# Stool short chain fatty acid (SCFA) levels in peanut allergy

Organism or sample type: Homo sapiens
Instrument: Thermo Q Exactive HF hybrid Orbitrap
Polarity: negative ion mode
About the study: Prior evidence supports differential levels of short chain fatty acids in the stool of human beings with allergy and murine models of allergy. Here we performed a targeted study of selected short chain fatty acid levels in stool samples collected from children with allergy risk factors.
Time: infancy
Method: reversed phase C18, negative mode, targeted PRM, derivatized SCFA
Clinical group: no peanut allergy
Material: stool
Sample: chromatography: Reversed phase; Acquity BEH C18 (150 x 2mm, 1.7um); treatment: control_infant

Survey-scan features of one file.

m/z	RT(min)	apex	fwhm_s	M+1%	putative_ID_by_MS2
235.990	4.31	3.8e4	12	-
171.831	4.32	7.3e4	3	-
189.920	4.34	4.8e4	34	-
171.831	4.37	6.7e4	2	-
170.943	4.37	3.6e4	4	-
352.854	4.37	2.4e5	98	5
353.896	4.37	9.3e4	99	-
211.830	4.39	3.3e4	61	-
235.862	4.40	3.7e4	6	-
203.844	4.41	5.8e4	39	-
160.935	4.43	3.7e4	90	-
310.105	4.44	1.0e5	4	14
303.914	4.46	3.5e5	99	-
364.126	4.47	6.4e4	4	16
235.862	4.47	3.4e4	3	-
283.913	4.47	3.4e4	77	-
198.936	4.49	6.8e4	34	-
170.943	4.49	4.2e4	9	-
350.858	4.50	3.7e4	74	-
266.089	4.52	1.2e5	4	10
170.943	4.54	3.6e4	2	-
235.862	4.54	3.6e4	5	-
365.884	4.54	5.1e4	99	-
235.991	4.56	3.8e4	9	-
173.828	4.57	3.6e4	88	-
209.833	4.57	2.5e5	82	-
205.839	4.58	8.5e5	78	3
197.807	4.58	2.2e5	60	-
199.804	4.58	1.1e5	37	-
235.862	4.60	3.6e4	4	-
170.943	4.63	3.9e4	1	-
167.836	4.63	2.5e5	93	-
195.810	4.64	1.7e5	59	-
170.943	4.66	4.2e4	3	-
235.990	4.66	3.7e4	5	-
199.804	4.70	9.1e4	16	-
170.943	4.72	3.6e4	2	-
235.861	4.73	3.7e4	11	-
210.051	4.74	4.6e4	4	-
170.943	4.76	4.0e4	2	-
229.987	4.79	7.6e4	4	-
170.943	4.80	3.5e4	1	-
170.943	4.83	3.7e4	4	-
235.990	4.83	3.7e4	16	-
235.862	4.89	3.4e4	5	-
337.116	4.92	9.5e4	3	19
170.943	4.92	4.0e4	3	-
199.804	4.98	8.0e4	30	-
171.831	4.98	9.5e4	76	-
170.943	4.98	3.8e4	1	-
198.936	5.00	5.9e4	112	-
170.943	5.01	3.5e4	2	-
235.861	5.03	3.4e4	5	-
360.105	5.04	1.1e5	6	16
334.116	5.07	5.4e4	3	18
170.943	5.11	3.8e4	7	-
197.807	5.15	1.2e5	24	-
263.079	5.16	9.8e5	3	12
170.943	5.17	4.1e4	5	-
331.066	5.18	4.8e4	4	-
309.120	5.20	3.3e4	3	-
170.943	5.22	3.6e4	2	-
195.810	5.27	7.4e4	3	-
170.943	5.27	4.3e4	4	-
294.110	5.28	6.4e4	3	12
169.833	5.30	2.5e5	89	-
195.810	5.32	8.5e4	26	-
170.943	5.33	3.3e4	1	-
268.094	5.34	4.5e4	3	12
268.113	5.35	3.8e4	3	-
170.943	5.35	3.4e4	2	-
265.094	5.36	4.4e4	3	-
224.067	5.46	5.0e5	3	12
276.932	5.51	4.0e4	9	-
216.018	5.52	6.0e4	8	-
180.041	5.53	1.3e6	9	8
243.037	5.53	4.8e4	9	9
238.083	5.55	2.1e5	4	11
268.094	5.63	2.9e5	3	13
346.116	5.63	1.2e5	4	17
197.807	5.65	1.0e5	57	-
273.063	5.65	4.0e4	3	-
197.124	5.67	1.9e5	1	-
162.981	5.67	4.2e4	1	-
197.126	5.68	2.5e5	2	-
170.943	5.68	5.5e4	18	-
197.026	5.69	3.9e5	2	9
234.761	5.69	4.2e4	5	-
232.989	5.70	3.5e4	2	-
194.008	5.70	1.4e5	3	10
321.941	5.70	9.2e4	8	-
294.974	5.70	6.0e4	6	-
450.071	5.70	5.3e4	4	-
297.962	5.70	4.4e4	6	-
198.072	5.71	5.6e5	6	-
226.995	5.71	1.2e5	119	-
431.136	5.71	1.1e5	5	-
295.043	5.71	6.8e4	7	-
300.997	5.71	3.7e4	6	-
176.817	5.71	3.3e4	12	-
235.049	5.71	1.5e6	6	10
295.964	5.71	1.7e5	8	-
153.052	5.71	9.2e4	3	-
299.001	5.71	8.9e4	6	-
323.938	5.71	6.4e4	8	-
295.053	5.71	5.7e4	6	-
234.050	5.71	5.2e4	6	-
232.046	5.71	5.0e4	6	-
212.979	5.71	3.9e4	79	-
341.998	5.72	1.8e5	6	12
395.159	5.72	1.1e5	4	27
178.025	5.72	7.3e4	7	-
197.075	5.72	5.2e7	6	9
260.072	5.72	8.1e5	7	9
243.081	5.72	6.7e5	6	-
293.967	5.72	2.5e5	8	-
311.069	5.72	1.7e5	6	-
315.012	5.72	8.6e4	6	-
303.995	5.72	5.8e4	4	-
447.052	5.72	5.6e4	6	-
296.972	5.72	4.2e4	6	-
433.133	5.72	4.0e4	5	-
233.052	5.73	4.8e6	6	9
409.986	5.73	1.5e5	6	-
265.063	5.73	1.2e5	6	-
287.108	5.73	5.0e4	5	-
285.092	5.73	3.3e4	6	-
406.967	5.73	9.0e4	6	-
430.114	5.73	3.8e4	5	38
426.102	5.73	3.5e4	4	-
418.090	5.73	3.5e4	3	-
230.034	5.74	2.6e6	6	9
338.980	5.74	1.1e5	5	-
153.052	5.74	8.9e4	2	-
292.946	5.74	8.8e4	8	-
429.121	5.74	7.9e4	4	-
244.085	5.74	6.2e4	7	-
425.099	5.74	4.8e4	4	-
196.069	5.74	4.9e5	6	-
224.913	5.74	1.2e5	12	-
152.046	5.74	9.7e4	6	-
308.050	5.74	8.7e4	5	-
151.050	5.74	6.5e4	6	-
361.129	5.74	6.2e4	3	-
262.045	5.74	6.0e4	6	-
331.970	5.74	5.6e4	6	-
318.922	5.74	5.6e4	7	-
311.993	5.74	5.1e4	6	-
162.982	5.74	4.2e4	9	-
235.056	5.74	3.9e4	4	-
231.031	5.74	3.8e4	6	-
398.105	5.74	3.4e4	3	-
458.099	5.74	3.3e4	2	-
194.057	5.75	3.0e7	6	9
360.132	5.75	3.3e6	3	18
240.062	5.75	3.2e5	5	14
195.054	5.75	3.1e5	6	11
392.141	5.75	1.1e5	5	-
292.025	5.75	4.1e4	4	-
478.067	5.75	4.1e4	3	-
428.118	5.75	2.3e5	4	-
290.948	5.75	1.4e5	7	11
396.108	5.75	9.2e4	3	-
199.076	5.75	4.5e4	6	-
295.982	5.75	4.3e4	6	-
328.951	5.75	4.1e4	6	-
284.089	5.75	3.5e4	4	-
154.069	5.76	6.6e4	6	-
226.911	5.76	6.0e4	13	-
292.034	5.76	3.4e4	6	-
257.053	5.76	4.2e5	7	9
330.094	5.76	4.0e4	3	-
197.126	5.77	2.3e5	2	-
194.106	5.77	1.8e5	4	-
320.919	5.79	3.4e4	6	-
232.764	5.79	5.4e4	14	-
197.123	5.80	8.4e4	2	-
165.055	5.81	5.0e4	3	-
230.766	5.81	4.9e4	14	-
170.943	5.82	3.7e4	2	-
194.924	5.84	1.0e5	63	-
170.943	5.85	3.8e4	4	-
164.956	5.86	6.8e4	61	-
305.064	5.86	5.4e4	6	15
261.892	5.87	7.5e4	43	-
162.982	5.87	3.3e4	65	-
263.889	5.88	5.0e4	43	-
173.828	5.90	3.4e4	60	-
267.848	5.90	3.8e4	52	-
207.836	5.91	3.7e5	62	-
255.822	5.91	7.3e4	52	-
167.836	5.92	2.4e5	61	-
257.819	5.92	7.5e4	62	-
215.868	5.93	2.2e5	60	-
171.831	5.93	8.9e4	60	-
265.851	5.94	5.3e4	62	-
341.089	5.95	3.3e5	3	19
387.095	5.95	1.3e5	4	19
377.066	5.95	4.1e4	4	20
360.132	6.00	6.9e5	3	18
396.108	6.01	3.3e4	3	15
197.075	6.04	9.3e5	1	8
194.057	6.04	5.4e5	1	8
196.069	6.04	4.3e4	1	-
170.943	6.04	4.1e4	17	-
266.078	6.09	4.0e4	3	-
233.954	6.10	2.8e5	3	7
353.147	6.12	4.0e5	3	16
389.124	6.12	5.4e4	3	14
154.014	6.13	1.2e5	4	7
321.114	6.16	3.5e4	3	20
257.068	6.18	4.6e5	3	13	C12H9N4O3-
353.959	6.18	5.4e4	3	-
355.957	6.19	3.7e4	3	-
238.083	6.19	3.6e4	3	-
168.989	6.21	3.8e4	77	-
348.084	6.27	4.4e4	3	15
170.943	6.27	4.1e4	8	-
302.078	6.27	5.9e4	3	17
284.141	6.30	4.4e4	3	17
170.943	6.33	4.0e4	9	-
169.833	6.41	2.8e5	60	-
292.058	6.43	1.5e5	3	13
264.063	6.47	4.6e4	3	14
170.943	6.48	3.8e4	9	-
238.083	6.59	1.7e5	3	11
187.097	6.74	8.6e4	24	-
170.943	6.80	3.9e4	14	-
206.057	6.83	1.1e5	3	11
213.159	6.85	2.9e5	2	9
313.990	6.86	5.1e4	6	-
337.969	6.87	8.8e4	5	-
276.100	6.87	1.1e6	5	11
309.995	6.87	4.0e5	5	-
311.993	6.87	2.7e5	6	11
327.097	6.87	1.9e5	5	-
250.078	6.87	8.6e4	4	-
482.128	6.87	8.5e4	5	-
331.040	6.87	8.5e4	5	-
325.117	6.87	7.4e4	3	-
194.988	6.87	6.8e4	137	-
347.998	6.87	5.7e4	5	-
313.001	6.87	5.6e4	5	-
320.024	6.87	4.9e4	5	-
305.001	6.87	3.3e4	5	-
214.101	6.88	8.3e5	5	8
463.193	6.88	2.7e5	4	18
427.216	6.88	2.5e5	3	25
358.027	6.88	2.2e5	4	-
281.092	6.88	1.6e5	5	15
164.956	6.88	6.8e4	72	-
311.072	6.88	6.6e4	4	-
311.081	6.88	5.5e4	4	-
301.120	6.88	3.9e4	5	-
484.123	6.88	3.5e4	5	-
213.103	6.89	7.7e7	5	10
249.081	6.89	7.3e6	5	10
426.014	6.89	1.9e5	4	-
311.003	6.89	7.8e4	5	-
170.097	6.89	5.4e4	3	-
303.136	6.89	5.3e4	4	-
339.966	6.89	4.5e4	6	-
461.177	6.89	4.1e4	2	-
197.109	6.89	3.9e4	3	-
258.103	6.89	3.6e4	4	-
212.098	6.89	2.2e6	5	-
259.110	6.89	9.0e5	5	11
248.074	6.89	2.1e5	4	-
259.001	6.89	1.7e5	68	-
315.030	6.89	9.1e4	4	-
250.071	6.89	6.2e4	5	-
310.998	6.90	4.2e4	5	-
153.052	6.90	3.9e4	4	-
317.025	6.90	3.6e4	4	-
170.943	6.90	4.3e4	5	-
422.184	6.91	9.8e4	2	27
180.989	6.91	5.7e4	17	-
275.094	6.91	3.5e4	5	-
178.815	6.91	3.8e4	7	-
213.158	6.92	1.8e5	2	-
210.076	6.92	1.8e5	4	-
458.161	6.92	1.1e5	3	-
247.050	6.92	7.4e4	4	-
269.005	6.92	3.8e4	7	-
460.158	6.92	3.3e4	2	-
352.995	6.92	6.6e4	3	-
477.096	6.92	3.9e4	4	-
208.072	6.93	2.7e7	4	10
244.049	6.93	2.1e6	4	10
209.070	6.93	3.1e5	4	9
306.961	6.93	1.2e5	4	-
453.130	6.93	4.4e4	3	-
332.938	6.93	4.2e4	4	-
254.078	6.94	2.2e5	4	12
420.983	6.94	6.2e4	3	-
276.060	6.94	5.5e4	3	-
271.068	6.94	4.3e5	4	11
322.066	6.94	6.1e4	4	-
304.963	6.95	2.0e5	4	-
305.971	6.95	3.6e4	4	-
230.766	6.95	4.0e4	6	-
170.943	6.95	3.8e4	2	-
208.020	6.96	9.4e4	2	-
244.985	6.96	1.2e5	54	-
232.764	6.96	5.0e4	12	-
173.925	6.97	9.0e4	72	-
207.836	7.04	1.9e5	65	-
205.839	7.05	2.1e5	65	3
169.833	7.06	1.9e5	61	-
171.831	7.06	7.1e4	60	-
255.822	7.06	4.7e4	64	-
319.080	7.10	6.2e4	3	13
215.868	7.11	1.1e5	65	-
266.078	7.29	3.4e4	4	-
420.214	7.33	5.1e4	3	22
296.144	7.37	1.2e5	4	16
272.035	7.43	2.4e5	3	10
265.851	7.45	3.5e4	65	-
167.836	7.47	1.9e5	62	-
257.819	7.47	4.5e4	64	-
286.083	7.52	6.6e4	3	17
220.072	7.63	5.0e4	3	13
287.044	7.71	3.4e4	3	-
220.072	7.72	1.3e5	4	11
284.071	7.80	1.2e5	3	13
265.926	7.80	2.1e5	3	8
252.099	7.81	3.4e5	3	12
182.988	7.82	1.2e5	67	-
228.994	7.82	1.1e5	62	-
191.013	7.82	5.0e4	121	-
213.015	7.82	3.4e4	52	-
201.113	7.84	3.8e4	11	-
280.094	7.85	3.3e4	3	-
173.996	7.92	8.6e4	3	-
277.047	7.92	2.2e5	3	15
286.083	7.92	5.2e4	3	17
184.024	7.92	4.1e4	4	17
220.072	7.95	6.5e4	3	13
192.928	7.99	2.3e5	65	-
225.045	8.00	8.7e4	1	-
206.988	8.00	3.9e4	122	-
229.132	8.00	3.3e4	3	-
300.099	8.00	1.6e5	3	17
228.125	8.01	9.8e4	4	-
351.969	8.02	4.5e4	5	-
323.006	8.03	9.4e4	5	-
349.972	8.03	7.3e4	6	-
323.084	8.03	6.3e4	5	-
261.084	8.04	1.2e7	4	10
288.103	8.04	1.5e6	5	11
487.199	8.04	4.8e5	4	18
323.996	8.04	3.3e5	6	-
327.032	8.04	1.5e5	4	-
224.213	8.04	6.7e4	3	-
325.004	8.04	6.3e4	4	-
323.001	8.04	5.5e4	5	-
160.975	8.04	5.3e4	71	-
329.028	8.04	5.2e4	5	-
286.996	8.04	4.5e4	57	-
485.183	8.04	3.6e4	3	-
313.123	8.04	3.3e4	5	-
225.107	8.04	1.4e8	4	10
271.113	8.04	1.4e6	4	11
226.104	8.04	1.2e6	4	11
451.222	8.04	6.9e5	4	24
293.095	8.04	2.7e5	4	15
339.100	8.04	2.4e5	4	-
370.030	8.04	2.3e5	4	19
262.081	8.04	1.3e5	4	-
325.993	8.04	8.8e4	5	-
332.027	8.04	8.2e4	4	-
315.139	8.04	6.8e4	4	-
360.001	8.04	5.2e4	5	-
333.035	8.04	4.4e4	3	-
264.078	8.04	4.0e4	4	-
334.025	8.04	3.9e4	4	-
224.101	8.05	4.9e5	4	-
438.017	8.05	1.9e5	4	14
343.043	8.05	1.6e5	4	-
323.075	8.05	1.0e5	4	-
209.112	8.05	7.7e4	4	-
275.016	8.05	5.9e4	94	-
170.943	8.05	4.7e4	73	-
260.078	8.05	4.4e4	4	-
301.012	8.05	4.2e4	15	-
182.101	8.05	3.7e4	4	-
236.999	8.05	3.4e4	5	-
289.100	8.05	3.3e4	5	-
258.065	8.06	1.6e5	4	-
260.062	8.06	5.5e4	3	-
222.088	8.07	2.1e6	4	11	C10H12N3O3-
324.999	8.07	3.3e4	5	-
207.836	8.09	1.1e5	2	-
209.833	8.09	4.6e4	3	-
184.915	8.10	1.1e5	2	-
167.836	8.10	7.2e4	2	-
169.833	8.10	6.1e4	2	-
217.865	8.10	4.7e4	4	-
163.896	8.10	3.4e4	5	-
192.928	8.10	2.1e5	9	-
